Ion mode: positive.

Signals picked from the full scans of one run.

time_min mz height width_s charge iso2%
17.48 638.656 8.3e1 6 - -
17.48 609.612 8.3e1 6 - -
17.48 417.322 7.8e1 6 - -
17.48 786.637 7.5e1 8 - -
17.48 422.367 6.4e1 8 - -
17.48 420.338 5.3e1 5 - -
17.48 470.460 5.0e1 6 - -
17.48 426.398 4.9e1 5 - -
17.48 182.192 4.4e1 10 - -
17.48 355.291 3.9e1 6 - -
17.49 519.455 1.2e2 10 - -
17.49 473.378 1.0e2 4 - -
17.49 549.519 1.0e2 5 - -
17.49 742.618 9.8e1 3 1 -
17.49 721.582 7.6e1 4 - -
17.49 793.559 6.7e1 5 - -
17.49 649.644 6.1e1 5 - -
17.49 692.692 6.1e1 8 - -
17.49 431.333 6.1e1 17 - -
17.49 448.378 6.0e1 13 - -
17.49 215.125 5.2e1 8 - -
17.49 799.653 4.4e1 11 - -
17.50 733.552 1.1e2 7 - -
17.50 518.452 1.1e2 6 - -
17.50 633.575 1.1e2 4 - -
17.50 567.553 1.1e2 4 - -
17.50 664.664 1.1e2 5 - -
17.50 459.354 1.1e2 7 - -
17.50 559.488 1.1e2 13 - -
17.50 523.495 1.1e2 5 - -
17.50 480.441 1.0e2 14 - -
17.50 489.338 7.8e1 2 - -
17.50 701.222 7.4e1 7 1 -
17.50 490.432 6.8e1 3 - -
17.50 774.249 6.5e1 24 - -
17.50 399.325 6.2e1 3 - -
17.50 457.354 5.8e1 9 - -
17.50 352.307 4.7e1 10 - -
17.50 603.538 1.2e2 4 - -
17.50 545.472 1.1e2 23 - -
